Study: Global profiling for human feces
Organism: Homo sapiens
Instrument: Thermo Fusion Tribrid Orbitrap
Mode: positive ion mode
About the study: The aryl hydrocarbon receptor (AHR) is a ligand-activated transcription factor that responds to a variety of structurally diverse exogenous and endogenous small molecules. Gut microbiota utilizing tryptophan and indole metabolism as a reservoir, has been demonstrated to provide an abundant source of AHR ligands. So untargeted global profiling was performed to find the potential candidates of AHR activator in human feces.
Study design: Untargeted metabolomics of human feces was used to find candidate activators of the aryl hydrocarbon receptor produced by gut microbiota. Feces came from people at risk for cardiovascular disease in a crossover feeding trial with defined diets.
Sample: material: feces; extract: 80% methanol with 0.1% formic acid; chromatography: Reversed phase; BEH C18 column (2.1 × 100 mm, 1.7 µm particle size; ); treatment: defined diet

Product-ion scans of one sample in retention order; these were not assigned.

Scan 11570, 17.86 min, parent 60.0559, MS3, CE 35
<peaks>
51.098 90
52.641 91
53.660 94
54.078 83
54.299 95
54.305 100
</peaks>

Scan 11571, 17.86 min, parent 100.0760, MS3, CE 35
<peaks>
56.050 31
100.076 100
</peaks>

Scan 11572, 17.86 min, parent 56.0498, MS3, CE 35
<peaks>
50.011 74
51.751 93
52.988 74
53.979 100
54.122 96
54.341 77
54.370 81
</peaks>

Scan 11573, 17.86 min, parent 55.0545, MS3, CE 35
<peaks>
53.252 100
</peaks>

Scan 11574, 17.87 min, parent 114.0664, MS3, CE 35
<peaks>
50.122 74
50.328 87
51.898 76
51.961 68
53.471 81
55.679 88
58.794 94
59.928 76
61.404 76
62.362 93
62.618 84
71.425 74
74.622 93
78.119 81
79.710 86
81.872 100
84.758 80
88.950 81
97.602 80
105.055 70
105.379 89
109.420 83
</peaks>

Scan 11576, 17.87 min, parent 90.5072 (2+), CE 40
<peaks>
56.965 17
57.935 100
62.777 11
63.343 12
72.081 60
74.938 13
88.004 13
97.010 28
105.874 13
106.726 10
115.964 63
116.972 63
133.975 20
137.068 13
178.282 26
</peaks>

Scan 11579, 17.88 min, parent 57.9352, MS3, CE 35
<peaks>
53.743 92
53.985 89
54.088 92
54.136 93
54.738 89
56.158 100
</peaks>

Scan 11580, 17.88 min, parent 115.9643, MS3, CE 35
<peaks>
52.041 78
57.935 100
101.780 79
110.096 96
</peaks>

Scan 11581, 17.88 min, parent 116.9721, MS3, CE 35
<peaks>
57.935 100
58.866 68
59.775 59
</peaks>

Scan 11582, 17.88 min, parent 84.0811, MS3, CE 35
<peaks>
51.964 73
52.079 98
52.102 82
52.362 92
54.812 80
55.404 83
56.958 72
57.000 100
57.043 93
58.103 65
59.759 86
64.053 76
70.240 89
73.143 86
73.875 71
78.509 76
78.657 88
81.013 74
</peaks>

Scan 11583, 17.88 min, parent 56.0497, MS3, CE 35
<peaks>
50.450 100
51.378 81
51.572 87
53.057 93
</peaks>

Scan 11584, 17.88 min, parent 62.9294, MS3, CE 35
<peaks>
62.929 100
</peaks>

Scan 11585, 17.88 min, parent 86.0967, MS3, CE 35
<peaks>
60.260 34
61.342 40
62.363 40
75.559 43
79.240 35
86.097 100
</peaks>

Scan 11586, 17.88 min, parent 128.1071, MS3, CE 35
<peaks>
56.713 92
74.935 100
122.396 82
</peaks>

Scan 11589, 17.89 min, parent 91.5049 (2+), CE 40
<peaks>
55.204 32
58.788 30
59.931 100
79.547 32
117.960 45
165.696 32
178.285 64
</peaks>

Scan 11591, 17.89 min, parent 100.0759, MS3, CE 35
<peaks>
56.050 31
56.487 24
62.932 27
64.360 26
93.328 28
100.076 100
</peaks>

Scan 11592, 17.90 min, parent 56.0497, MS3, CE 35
<peaks>
52.341 100
53.689 87
</peaks>

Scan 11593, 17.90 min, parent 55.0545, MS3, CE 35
<peaks>
50.695 100
</peaks>

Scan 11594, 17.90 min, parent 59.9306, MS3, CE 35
<peaks>
50.386 100
51.972 90
57.986 89
</peaks>

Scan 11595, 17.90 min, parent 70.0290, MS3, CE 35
<peaks>
54.684 82
60.259 74
70.029 100
</peaks>

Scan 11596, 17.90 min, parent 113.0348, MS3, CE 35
<peaks>
50.942 89
55.958 66
56.791 87
58.727 76
59.442 66
67.088 78
73.758 86
74.932 73
75.215 87
76.024 79
77.869 95
80.269 80
80.537 78
80.998 76
81.076 77
83.041 83
89.496 66
94.457 81
96.903 100
98.203 68
103.437 69
107.065 70
</peaks>

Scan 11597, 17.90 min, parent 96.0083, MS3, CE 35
<peaks>
51.405 97
51.968 96
54.312 78
55.992 81
56.053 82
58.312 97
60.569 99
63.738 100
65.560 82
66.845 78
66.941 86
69.035 81
69.155 88
73.160 87
75.513 79
77.096 79
77.636 82
79.241 81
81.788 96
85.460 80
85.907 90
86.963 88
</peaks>

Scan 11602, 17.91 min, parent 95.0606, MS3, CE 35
<peaks>
54.034 20
62.196 16
68.050 32
84.575 17
95.061 100
</peaks>

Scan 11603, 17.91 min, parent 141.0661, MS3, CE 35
<peaks>
51.808 79
141.068 100
</peaks>

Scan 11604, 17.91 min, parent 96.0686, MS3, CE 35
<peaks>
52.492 48
68.050 100
80.772 48
</peaks>

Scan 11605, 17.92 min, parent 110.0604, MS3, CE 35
<peaks>
50.473 29
50.609 31
51.215 32
52.085 32
54.089 31
54.582 31
55.424 31
58.605 28
60.225 28
65.562 41
67.363 31
69.240 35
70.869 29
74.755 30
77.357 36
85.877 30
97.844 29
104.887 30
110.061 100
</peaks>

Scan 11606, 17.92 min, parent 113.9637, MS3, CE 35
<peaks>
58.935 26
62.760 32
72.938 100
</peaks>

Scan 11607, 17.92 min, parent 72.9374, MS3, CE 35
<peaks>
50.566 45
50.672 45
52.441 55
54.132 53
54.239 49
55.410 45
55.476 43
58.042 51
58.866 47
59.042 47
60.077 53
60.611 47
63.282 53
64.605 45
67.532 48
69.600 49
72.937 100
</peaks>

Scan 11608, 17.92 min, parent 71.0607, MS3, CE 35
<peaks>
56.037 57
62.126 33
71.061 100
</peaks>

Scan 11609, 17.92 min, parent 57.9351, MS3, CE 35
<peaks>
57.935 100
</peaks>

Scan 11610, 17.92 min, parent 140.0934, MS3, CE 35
<peaks>
50.861 74
53.030 83
122.038 100
</peaks>

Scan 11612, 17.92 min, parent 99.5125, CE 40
<peaks>
90.076 100
93.125 89
</peaks>

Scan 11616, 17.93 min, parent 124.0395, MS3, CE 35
<peaks>
63.481 10
78.034 25
80.050 63
96.044 11
109.911 12
124.039 100
</peaks>

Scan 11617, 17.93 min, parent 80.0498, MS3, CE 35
<peaks>
53.039 16
56.887 5
80.050 100
</peaks>

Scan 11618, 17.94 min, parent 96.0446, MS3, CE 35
<peaks>
59.326 11
63.713 10
78.034 23
96.044 100
</peaks>

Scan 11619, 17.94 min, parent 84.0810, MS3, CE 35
<peaks>
55.055 7
56.050 56
57.388 5
67.054 7
84.081 100
</peaks>

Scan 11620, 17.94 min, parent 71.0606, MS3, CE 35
<peaks>
51.166 19
54.486 19
56.037 25
56.685 22
60.428 20
62.401 20
63.662 17
64.838 20
65.702 20
66.039 22
68.013 18
68.610 15
69.453 17
71.061 100
</peaks>

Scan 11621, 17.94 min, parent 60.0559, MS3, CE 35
<peaks>
51.076 76
51.735 76
54.729 80
55.720 82
56.050 93
56.491 100
57.978 73
</peaks>

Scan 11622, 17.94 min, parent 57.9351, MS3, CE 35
<peaks>
57.935 100
</peaks>

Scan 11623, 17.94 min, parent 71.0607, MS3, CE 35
<peaks>
51.023 38
56.038 43
71.061 100
</peaks>

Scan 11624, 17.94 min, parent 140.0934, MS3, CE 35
<peaks>
71.061 95
140.094 100
</peaks>

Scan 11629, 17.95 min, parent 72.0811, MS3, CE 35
<peaks>
55.055 35
72.081 100
</peaks>

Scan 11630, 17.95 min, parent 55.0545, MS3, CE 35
<peaks>
51.361 100
53.090 89
</peaks>

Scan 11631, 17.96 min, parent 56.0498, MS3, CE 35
<peaks>
52.954 100
53.368 84
</peaks>

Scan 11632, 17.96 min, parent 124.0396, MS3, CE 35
<peaks>
77.249 10
78.035 30
80.050 53
96.045 10
124.039 100
</peaks>

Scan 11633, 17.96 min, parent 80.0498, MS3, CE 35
<peaks>
53.039 19
80.050 100
</peaks>

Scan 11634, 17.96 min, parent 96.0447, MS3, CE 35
<peaks>
51.359 10
56.879 11
68.050 15
78.035 15
96.044 100
</peaks>

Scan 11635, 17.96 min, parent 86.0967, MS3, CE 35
<peaks>
50.780 74
51.672 75
52.338 83
55.798 79
56.010 79
56.864 97
58.131 100
58.518 69
60.113 69
60.151 70
60.834 77
62.820 68
64.081 73
64.666 80
67.080 76
68.912 77
73.174 72
73.413 84
73.587 89
74.668 77
75.039 68
76.980 99
</peaks>

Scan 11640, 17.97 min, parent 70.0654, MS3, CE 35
<peaks>
54.321 9
70.065 100
</peaks>

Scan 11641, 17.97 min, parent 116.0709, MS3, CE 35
<peaks>
57.770 100
60.650 94
60.815 78
61.507 84
63.143 86
67.934 83
68.327 79
72.160 77
72.405 82
72.604 86
74.325 74
74.662 87
75.027 91
79.089 73
82.717 83
85.363 81
94.294 73
98.215 96
105.076 77
109.665 89
112.916 64
</peaks>

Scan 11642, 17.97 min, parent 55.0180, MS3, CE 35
<peaks>
50.511 80
50.554 81
51.179 82
51.535 94
51.996 87
52.837 100
</peaks>

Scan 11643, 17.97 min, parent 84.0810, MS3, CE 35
<peaks>
55.055 10
56.050 64
56.881 5
84.081 100
</peaks>

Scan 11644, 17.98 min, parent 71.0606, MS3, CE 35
<peaks>
54.862 28
55.029 23
64.446 24
71.061 100
</peaks>

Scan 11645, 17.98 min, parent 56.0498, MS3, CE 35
<peaks>
51.266 100
</peaks>

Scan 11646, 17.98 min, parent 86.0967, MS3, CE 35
<peaks>
63.412 100
66.400 77
</peaks>

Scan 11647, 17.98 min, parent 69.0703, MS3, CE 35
<peaks>
50.603 94
50.721 100
52.396 80
56.302 91
57.547 73
57.867 92
57.974 93
59.528 84
60.237 90
60.423 74
62.826 78
65.252 79
66.587 87
</peaks>

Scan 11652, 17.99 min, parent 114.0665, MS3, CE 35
<peaks>
52.204 98
56.325 95
57.066 85
59.963 78
60.029 67
63.045 83
72.349 84
72.388 89
75.674 96
78.193 90
81.256 95
84.479 93
85.010 75
86.504 91
87.593 100
91.402 84
91.594 99
98.488 95
99.625 88
100.265 95
</peaks>

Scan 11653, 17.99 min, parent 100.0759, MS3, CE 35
<peaks>
56.050 30
72.223 22
100.076 100
</peaks>

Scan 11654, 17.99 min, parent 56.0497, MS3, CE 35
<peaks>
52.164 100
56.050 99
</peaks>

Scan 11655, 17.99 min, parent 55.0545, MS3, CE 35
<peaks>
50.420 100
51.207 80
51.408 97
52.422 78
53.479 73
</peaks>
